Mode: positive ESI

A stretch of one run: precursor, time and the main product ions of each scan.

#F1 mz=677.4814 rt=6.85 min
major at m/z 677.4816.
minor at m/z 85.0621 87.0455 89.0586 123.1159 133.0854 133.1001 151.1132 165.1225 177.1116 184.0724 189.1152 243.1166 245.1430 271.2462 283.1267 283.2661 415.2296 453.3348 489.3525 493.3465 553.3157 651.8976 661.4394 663.4239 673.4516 673.9341 674.4324 675.3959 675.4272.

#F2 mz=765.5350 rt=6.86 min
major at m/z 765.5328.
minor at m/z 89.0578 307.2622 761.4955 761.9855 762.4680 762.6035 763.4289 763.4626 763.5096.

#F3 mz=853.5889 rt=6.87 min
major at m/z 853.5859.
minor at m/z 89.0592 849.5489 849.6345 850.0403 850.5573 850.6313 851.4756 851.5680.

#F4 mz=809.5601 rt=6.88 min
major at m/z 809.5598.
minor at m/z 133.0856 805.5050 805.6089 806.0210 806.4832 807.4504 807.4829 807.5385.

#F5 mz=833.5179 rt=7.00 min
major at m/z 283.2625 831.5404 833.5172.
moderate at m/z 133.0857 831.0339 831.5991.
minor at m/z 89.0574 113.0574 177.1110 197.2291 221.1408 243.1363 265.1705 271.2646 284.2640 285.1899 285.2804 303.1942 309.2017 319.2420 323.2538 329.3122 353.2133 377.2162 415.3400 650.8855 663.4151 800.5214 801.0109 801.5135 823.0287 823.5295 829.4928 829.5603 830.5110 830.5508.

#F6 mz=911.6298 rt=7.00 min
major at m/z 911.6273.
minor at m/z 89.0598 283.2601 907.5969 907.6851 908.6125 908.6693 909.5898 910.0278.

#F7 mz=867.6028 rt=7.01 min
major at m/z 867.6022.
minor at m/z 137.1363 283.2548 581.3126 607.4921 863.5742 863.6528 864.5757 864.6422 865.5706 865.6732.

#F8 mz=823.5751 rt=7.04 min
major at m/z 823.5756.
minor at m/z 133.0849 215.1371 227.1260 819.5416 819.6177 820.5473 821.5577.

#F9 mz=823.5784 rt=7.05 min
major at m/z 823.5759.
minor at m/z 133.0873 283.2618 819.5465 819.6116 819.9919 820.5452 820.6296 821.5415.

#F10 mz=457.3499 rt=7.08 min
major at m/z 457.3502.
moderate at m/z 455.3510.
minor at m/z 133.0853 137.1304 271.2029 391.2255 401.3241 419.3332 421.3430 422.3638 437.3389 438.3435 439.3566 441.3442.

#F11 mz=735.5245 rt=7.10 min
major at m/z 735.5235.
minor at m/z 731.5744 732.4934 733.4572 733.5154.

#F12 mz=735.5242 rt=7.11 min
major at m/z 735.5225.
minor at m/z 731.4919 732.4989 733.4514 733.5070.

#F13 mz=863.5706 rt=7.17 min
major at m/z 863.5699.
minor at m/z 85.0981 89.0594 99.1135 133.0852 183.2145 309.2740 581.3170 582.3209 843.5893 849.5406 859.5283 859.6354 860.5441 860.6219 861.0149 861.4632 861.5234.

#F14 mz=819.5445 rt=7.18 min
major at m/z 819.5446.
minor at m/z 86.1009 133.0837 147.1008 177.1125 184.0711 309.2724 310.2786 315.2860 323.2500 493.3311 537.2890 538.2936 815.5042 815.7020 816.5198 816.7040 817.5262 817.5703.

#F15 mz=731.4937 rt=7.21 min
major at m/z 731.4927.
minor at m/z 85.0627 87.0487 89.0583 103.0764 109.1013 133.0834 147.0783 177.1119 203.1162 215.1267 219.1414 243.2126 283.2650 285.2759 307.2645 309.2793 310.2743 311.2910 323.2543 367.2309 440.2803 469.3575 669.5115 711.5081 712.4381 713.5352 714.5333 727.9675 728.4882 728.5626 728.9281 728.9853 729.4481 729.5610 729.9506.

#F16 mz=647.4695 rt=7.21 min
major at m/z 647.4709.
moderate at m/z 644.4421.
minor at m/z 89.0587 184.0760 283.2646 309.2735 471.3268 643.4409 645.4488.

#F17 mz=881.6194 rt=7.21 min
major at m/z 881.6180.
minor at m/z 125.0975 211.1373 227.0599 283.2664 309.2838 467.3749 468.3896 649.3690 819.5331 846.5472 861.5754 877.5557 877.6722 878.5543 878.6711 879.5383 879.6028 879.6540.

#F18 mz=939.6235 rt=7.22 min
major at m/z 939.6252.
minor at m/z 89.0610 133.0847 215.1259 283.2616 284.2659 309.2796 683.3889 935.5796 935.6703 936.6045 936.6959 937.0982 937.5911.

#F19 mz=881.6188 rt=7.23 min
major at m/z 881.6166.
minor at m/z 133.0833 143.1071 215.1232 309.2824 623.4827 861.5518 877.5472 877.6628 878.5468 878.6710 879.5128 879.5789 879.6859 880.0410.

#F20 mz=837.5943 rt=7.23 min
major at m/z 837.5911.
minor at m/z 133.0816 216.1289 227.1226 283.2718 309.2777 310.2818 775.5220 776.5401 820.5685 833.4603 833.5343 833.6435 834.0259 834.5278 834.6386 835.3620 835.4258 835.5122 835.5885.

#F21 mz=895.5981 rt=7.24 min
major at m/z 895.5985.
minor at m/z 283.2634 284.2667 639.3654 891.5832 891.6552 892.5634 892.6378 893.0705 893.5141 893.5660 893.6068 893.6365 894.0497.

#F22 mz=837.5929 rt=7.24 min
major at m/z 837.5912.
minor at m/z 89.0614 124.9986 184.0705 219.1211 283.2626 297.2794 309.2747 311.3016 347.1811 821.5372 833.5251 833.6393 834.4785 834.5356 834.5792 834.6256 835.0132 835.4615 835.5339 836.0101.

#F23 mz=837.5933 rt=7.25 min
major at m/z 837.5911.
minor at m/z 133.0823 167.1016 177.1113 184.0700 215.1235 283.2614 309.2794 349.1774 437.2367 459.2909 833.5253 833.6311 834.0538 834.5190 834.6457 835.0135 835.5203 835.5610 836.0066 836.0485.

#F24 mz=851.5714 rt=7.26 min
major at m/z 851.5720.
minor at m/z 283.2613 284.2643 595.3309 847.6199 848.5405 848.6119 849.0404 849.5447.

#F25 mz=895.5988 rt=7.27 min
major at m/z 895.5972.
minor at m/z 91.0633 133.0774 133.0975 155.1055 184.0738 215.1255 261.2388 283.2628 284.2661 293.2091 310.1147 370.2426 396.1729 483.3571 553.4197 639.3507 641.3580 875.5234 879.5557 883.9269 889.5720 891.5687 891.6602 892.5813 892.6547 893.0389 893.1603 893.5124 893.5735 893.6121 893.6724.

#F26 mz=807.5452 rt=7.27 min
major at m/z 807.5461.
minor at m/z 184.0755 283.2601 284.2661 551.3004 803.6024 804.4980 804.5286 804.5826 805.0165 805.5042.

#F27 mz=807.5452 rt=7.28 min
major at m/z 807.5456.
minor at m/z 184.0712 283.2628 284.2672 551.3016 803.5894 804.5117 804.6046 805.0155 805.5107.

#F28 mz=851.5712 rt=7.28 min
major at m/z 851.5720.
minor at m/z 133.0847 184.0751 283.2645 284.2634 595.3253 596.3434 847.6260 848.5416 848.6128 849.0368 849.5288 849.5645.

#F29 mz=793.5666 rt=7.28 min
major at m/z 793.5672.
minor at m/z 123.1164 131.0914 133.0670 133.0997 215.1259 277.1910 283.2589 309.2727 323.2557 785.4930 789.4504 789.4889 789.6049 790.0026 790.4578 790.5410 790.6130 791.4717 791.5286.

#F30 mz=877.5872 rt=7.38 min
major at m/z 877.5872.
minor at m/z 85.1012 183.2073 215.1334 283.2612 309.2797 310.2775 311.2848 595.3356 873.5364 873.6321 874.5419 874.5826 874.6359 875.5831 875.6389 875.6899.

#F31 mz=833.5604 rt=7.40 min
major at m/z 833.5599.
minor at m/z 309.2801 310.2805 551.3020 829.6121 831.5582.

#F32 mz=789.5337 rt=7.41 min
major at m/z 789.5339.
minor at m/z 309.2783 310.2830 507.2756 785.5872 786.5849.

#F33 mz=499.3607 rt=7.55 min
major at m/z 309.2794.
moderate at m/z 245.1395 313.2717.
minor at m/z 125.0954 171.0974 227.1281 310.2813 483.3662 496.3359 496.8306 497.3411 499.3596.

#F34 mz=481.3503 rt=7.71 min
major at m/z 479.3471.
moderate at m/z 89.0660 101.0583 103.0551 109.1015 111.1182 133.0637 149.0997 162.0934 165.0763 167.1009 169.0488 177.1734 183.1120 189.0919 198.2268 200.0759 214.0711 222.1563 253.0947 300.1315 310.2019 311.2910 324.6661 339.2913 341.1922 351.3321 366.3736 411.3987 420.9726 421.3369 437.2857 446.3440 463.3921 466.3150 478.8259.

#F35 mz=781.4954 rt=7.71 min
major at m/z 309.2792 777.5440 778.5273 779.5303 781.5059.
moderate at m/z 89.0570 125.0922 133.0873 139.0745 184.0759 187.1356 215.1238 241.1529 283.2625 311.2976 395.3167 451.2860 664.4335 725.5012 778.9910 779.4547.
minor at m/z 126.0989 127.0746 137.0946 151.1099 163.1514 175.1196 237.1031 239.1591 261.2192 310.2915 321.2413 321.6799 417.3095 433.3048 764.5295.

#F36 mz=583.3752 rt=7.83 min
major at m/z 583.3719.
moderate at m/z 83.0854 107.0864 119.0867 127.1494 133.0847 137.1314 153.0923 179.1086 185.1265 195.1032 210.1139 237.1604 251.1284 259.1471 269.1272 282.2880 287.1780 297.3059 311.2960 311.6849 327.3177 337.2758 377.2174 394.3570 448.2453 465.8197 547.4016 558.0220 565.4657 566.4149 567.4905 568.4697 581.3879 581.4363.

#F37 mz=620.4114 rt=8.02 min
major at m/z 540.0073 620.4135.
moderate at m/z 227.9249 245.9360 247.9320 269.9363 289.9428 331.9521 393.9698 413.9780 455.9882 475.9926 477.9903 558.0173.
minor at m/z 186.9629 212.9163 228.9093 229.9206 246.9191 248.9180 267.9417 274.9353 287.9478 290.9285 291.9395 309.9516 311.9482 329.9569 332.9369 349.9617 351.9588 373.9598 415.9701 617.4429 617.9323 618.4388.

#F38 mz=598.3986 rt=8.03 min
major at m/z 598.3979.
minor at m/z 89.0582 99.1149 133.0865 137.1332 149.1105 155.1451 177.1142 181.0824 221.1408 232.1336 254.1392 265.1684 276.1518 309.2828 313.2653 377.2180 435.3146 455.3689 461.2686 551.4397 579.4465 580.4491 587.4056 587.9050 588.4151 595.4125 595.9190 596.4208 596.7014.

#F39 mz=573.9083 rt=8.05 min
major at m/z 571.4185.
moderate at m/z 89.0596 565.8956.
minor at m/z 133.0862 188.1018 221.1391 307.2620 337.3129 377.2182 439.2513 562.9127 565.3992 571.8597.

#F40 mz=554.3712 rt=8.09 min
major at m/z 554.3727.
moderate at m/z 551.3932.
minor at m/z 89.0574 94.0768 99.1146 111.1037 119.0856 127.1450 133.0864 166.0904 177.1078 188.1146 199.1323 210.1150 215.1510 239.1586 245.1508 259.2079 281.0181 295.1899 309.2885 327.0792 358.2670 415.2870 417.7394 461.3894 541.3784 543.3823 544.3780 545.8586 549.4456 551.4333 552.3926.
